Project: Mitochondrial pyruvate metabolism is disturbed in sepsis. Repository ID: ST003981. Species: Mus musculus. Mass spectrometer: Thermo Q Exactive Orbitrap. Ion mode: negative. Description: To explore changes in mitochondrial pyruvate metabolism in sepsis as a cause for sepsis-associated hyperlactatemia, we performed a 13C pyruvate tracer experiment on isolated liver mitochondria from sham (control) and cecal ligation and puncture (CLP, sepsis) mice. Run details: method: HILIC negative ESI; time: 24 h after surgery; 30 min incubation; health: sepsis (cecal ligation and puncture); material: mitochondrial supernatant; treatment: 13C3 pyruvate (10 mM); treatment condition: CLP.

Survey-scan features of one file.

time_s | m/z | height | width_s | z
1916 | 764.523 | 1.6e6 | 206 | -
1916 | 456.424 | 3.8e5 | 17 | -
1916 | 398.290 | 3.1e5 | 20 | -
1916 | 196.170 | 5.9e5 | 53 | -
1916 | 426.369 | 4.1e5 | 24 | -
1916 | 255.222 | 3.7e5 | 15 | -
1917 | 455.421 | 1.4e6 | 15 | -
1917 | 134.895 | 4.1e5 | 48 | -
1918 | 440.348 | 4.5e5 | 15 | -
1918 | 487.394 | 3.4e5 | 20 | -
1918 | 511.448 | 3.2e5 | 39 | -
1919 | 113.024 | 1.3e6 | 5 | -
1919 | 255.239 | 8.4e5 | 5 | -
1920 | 425.337 | 1.2e6 | 18 | -
1920 | 434.327 | 3.3e5 | 18 | -
1920 | 598.516 | 3.2e5 | 105 | -
1920 | 212.080 | 4.6e5 | 8 | -
1921 | 255.227 | 9.6e5 | 3 | -
1921 | 212.070 | 6.4e5 | 9 | -
1921 | 583.352 | 4.7e5 | 217 | 1
1921 | 328.284 | 4.6e5 | 14 | -
1921 | 509.432 | 3.9e5 | 29 | -
1921 | 130.944 | 9.1e6 | 5 | -
1921 | 439.317 | 1.7e6 | 15 | 1
1921 | 426.340 | 3.4e5 | 20 | -
1921 | 147.030 | 3.3e5 | 3 | -
1922 | 486.390 | 1.1e6 | 22 | -
1924 | 381.347 | 1.6e6 | 16 | 1
1924 | 441.369 | 1.5e6 | 18 | 1
1924 | 326.268 | 1.3e6 | 14 | 1
1924 | 482.404 | 4.7e5 | 14 | -
1924 | 396.310 | 3.6e5 | 19 | -
1924 | 736.491 | 3.2e5 | 84 | -
1924 | 147.030 | 3.9e5 | 8 | -
1925 | 558.402 | 4.4e5 | 13 | -
1925 | 452.337 | 3.3e5 | 25 | -
1926 | 473.359 | 9.6e5 | 16 | 1
1926 | 468.416 | 5.9e5 | 52 | -
1926 | 212.080 | 4.3e5 | 24 | -
1927 | 838.557 | 9.8e5 | 232 | -
1927 | 427.353 | 6.1e5 | 29 | -
1927 | 492.380 | 3.5e5 | 35 | -
1927 | 500.406 | 3.3e5 | 60 | -
1927 | 130.944 | 8.3e6 | 18 | -
1927 | 532.385 | 4.9e5 | 16 | 1
1927 | 528.438 | 4.6e5 | 85 | -
1929 | 839.561 | 5.5e5 | 216 | -
1930 | 75.009 | 1.4e6 | 2 | -
1930 | 397.342 | 7.9e5 | 21 | 1
1930 | 337.321 | 5.6e6 | 14 | 1
1930 | 481.400 | 1.3e6 | 17 | -
1930 | 456.416 | 3.9e5 | 33 | -
1931 | 281.247 | 7.0e6 | 15 | 1
1932 | 539.370 | 1.0e6 | 19 | 1
1932 | 321.253 | 4.2e5 | 21 | -
1932 | 850.557 | 3.4e5 | 181 | -
1934 | 523.375 | 2.1e6 | 20 | -
1934 | 401.337 | 1.2e6 | 47 | 1
1934 | 75.009 | 1.3e6 | 4 | -
1934 | 531.474 | 5.8e5 | 21 | 1
1936 | 524.378 | 7.6e5 | 19 | -
1939 | 393.347 | 3.1e6 | 18 | 1
1939 | 265.227 | 3.4e5 | 21 | -
1939 | 447.442 | 4.2e5 | 21 | -
1939 | 420.358 | 3.3e5 | 21 | -
1940 | 75.009 | 1.4e6 | 10 | -
1940 | 422.337 | 3.4e5 | 14 | -
1941 | 113.024 | 1.4e6 | 22 | -
1941 | 453.369 | 1.2e6 | 48 | 1
1941 | 147.030 | 3.8e5 | 12 | -
1941 | 346.284 | 5.5e5 | 132 | -
1942 | 417.332 | 9.9e5 | 17 | -
1942 | 690.283 | 3.6e5 | 46 | -
1942 | 486.427 | 3.3e5 | 16 | -
1943 | 568.506 | 1.2e6 | 14 | 1
1943 | 492.416 | 4.1e5 | 18 | -
1946 | 75.009 | 1.2e6 | 5 | -
1946 | 212.070 | 5.9e5 | 11 | -
1947 | 403.305 | 3.1e5 | 113 | -
1949 | 469.437 | 1.3e6 | 13 | 1
1951 | 269.248 | 1.2e6 | 28 | 1
1951 | 299.269 | 1.1e6 | 18 | -
1951 | 463.327 | 1.3e6 | 229 | -
1951 | 536.443 | 6.1e5 | 16 | 1
1952 | 443.384 | 1.2e6 | 19 | 1
1952 | 325.321 | 7.9e5 | 18 | -
1953 | 473.395 | 5.6e5 | 20 | -
1954 | 98.061 | 6.0e5 | 21 | -
1955 | 455.421 | 2.2e6 | 17 | 1
1956 | 329.198 | 1.1e6 | 16 | 1
1956 | 441.332 | 3.0e5 | 16 | -
1957 | 470.404 | 4.8e5 | 14 | -
1957 | 534.464 | 1.1e6 | 16 | 1
1958 | 339.300 | 1.2e6 | 58 | -
1958 | 353.315 | 4.9e6 | 15 | 1
1958 | 147.030 | 3.5e5 | 6 | -
1959 | 130.944 | 6.9e6 | 14 | -
1959 | 212.070 | 6.0e5 | 18 | -
1959 | 516.406 | 3.1e5 | 12 | -
1960 | 469.400 | 1.5e6 | 16 | -
1960 | 803.562 | 4.1e5 | 222 | -
1960 | 487.375 | 1.3e6 | 22 | 1
1962 | 213.078 | 8.3e6 | 316 | -
1962 | 432.384 | 9.9e5 | 17 | -
1962 | 383.326 | 5.6e5 | 22 | 1
1962 | 609.321 | 3.2e5 | 20 | -
1963 | 323.305 | 8.5e5 | 24 | 1
1963 | 147.030 | 3.5e5 | 5 | -
1964 | 341.315 | 9.0e5 | 16 | 1
1964 | 482.432 | 3.3e5 | 46 | -
1964 | 130.944 | 7.0e6 | 37 | -
1965 | 890.588 | 1.2e6 | 204 | 1
1966 | 212.070 | 6.5e5 | 16 | -
1966 | 394.331 | 7.3e5 | 15 | 1
1968 | 454.353 | 3.9e5 | 31 | -
1968 | 790.536 | 3.6e5 | 14 | -
1969 | 888.572 | 4.6e5 | 171 | -
1972 | 537.391 | 5.2e6 | 24 | 1
1972 | 553.385 | 2.8e6 | 22 | 1
1972 | 513.346 | 7.6e5 | 20 | 1
1972 | 415.353 | 4.7e5 | 30 | -
1972 | 455.384 | 8.3e6 | 19 | 1
1972 | 395.363 | 6.7e6 | 16 | 1
1973 | 335.269 | 1.3e6 | 27 | 1
1973 | 501.426 | 3.5e5 | 33 | -
1974 | 378.336 | 9.6e5 | 19 | -
1974 | 457.364 | 8.6e5 | 31 | 1
1974 | 431.340 | 4.9e5 | 14 | 1
1974 | 212.081 | 3.5e5 | 9 | -
1974 | 147.030 | 3.3e5 | 7 | -
1975 | 438.358 | 3.1e6 | 18 | 1
1975 | 75.009 | 1.3e6 | 37 | -
1976 | 865.576 | 3.4e6 | 249 | -
1976 | 506.378 | 1.5e6 | 211 | -
1976 | 212.070 | 5.8e5 | 12 | -
1977 | 480.453 | 3.2e5 | 25 | -
1977 | 465.406 | 5.8e5 | 16 | -
1978 | 495.416 | 3.2e5 | 25 | -
1979 | 212.070 | 6.0e5 | 9 | -
1979 | 112.002 | 5.8e5 | 303 | -
1979 | 483.416 | 3.3e5 | 16 | -
1980 | 568.506 | 7.8e5 | 15 | 1
1980 | 280.246 | 3.6e5 | 23 | -
1980 | 446.357 | 3.1e5 | 110 | -
1981 | 147.030 | 3.3e5 | 8 | -
1981 | 469.364 | 8.4e5 | 20 | -
1982 | 279.243 | 1.4e6 | 33 | -
1982 | 714.507 | 9.9e5 | 153 | -
1982 | 527.406 | 4.1e5 | 20 | -
1983 | 832.568 | 3.1e5 | 173 | -
1984 | 740.523 | 8.7e5 | 179 | -
1984 | 90.734 | 7.9e5 | 199 | -
1984 | 424.389 | 1.1e6 | 22 | 1
1985 | 484.411 | 3.8e5 | 29 | -
1986 | 345.281 | 2.3e6 | 232 | -
1986 | 469.437 | 2.1e6 | 17 | 1
1987 | 212.070 | 6.4e5 | 5 | -
1989 | 214.070 | 3.5e6 | 395 | -
1989 | 90.733 | 5.0e5 | 136 | -
1990 | 283.263 | 6.1e6 | 3 | -
1991 | 391.287 | 9.1e6 | 46 | -
1991 | 411.358 | 4.0e5 | 18 | 1
1992 | 212.070 | 8.1e5 | 15 | -
1992 | 491.359 | 3.8e5 | 126 | -
1992 | 505.374 | 5.3e6 | 230 | -
1992 | 471.380 | 5.0e5 | 17 | 1
1992 | 346.284 | 4.9e5 | 52 | -
1993 | 526.459 | 1.2e6 | 40 | 1
1994 | 492.405 | 8.8e5 | 17 | 1
1994 | 715.510 | 4.9e5 | 153 | -
1994 | 214.081 | 4.3e5 | 252 | -
1994 | 523.411 | 4.1e5 | 47 | -
1996 | 466.437 | 5.3e5 | 17 | 1
1996 | 697.438 | 5.3e5 | 143 | 1
1996 | 840.573 | 9.6e6 | 226 | 1
1998 | 75.009 | 1.2e6 | 17 | -
1998 | 516.406 | 3.2e5 | 13 | -
1998 | 329.268 | 3.0e5 | 17 | -
1999 | 212.081 | 4.5e5 | 4 | -
1999 | 826.558 | 5.0e5 | 174 | -
1999 | 741.526 | 4.3e5 | 175 | -
2000 | 615.539 | 3.1e5 | 16 | -
2000 | 788.522 | 1.4e6 | 120 | 1
2001 | 309.290 | 5.2e5 | 30 | -
2002 | 283.257 | 3.8e5 | 10 | -
2002 | 486.390 | 4.7e5 | 21 | -
2002 | 283.255 | 3.9e5 | 14 | -
2003 | 463.389 | 4.2e5 | 39 | -
2004 | 762.506 | 3.3e6 | 97 | -
2004 | 867.593 | 8.9e5 | 201 | -
2004 | 802.558 | 8.8e5 | 252 | -
2004 | 790.536 | 5.6e5 | 85 | -
2006 | 738.507 | 2.2e6 | 201 | -
2007 | 765.526 | 7.7e5 | 203 | -
2009 | 429.369 | 2.1e6 | 30 | 1
2010 | 445.353 | 1.2e6 | 132 | -
2010 | 369.347 | 5.4e5 | 28 | 1
2010 | 213.078 | 8.3e6 | 33 | -
2010 | 408.394 | 4.3e5 | 24 | -
2010 | 210.059 | 3.9e5 | 293 | -
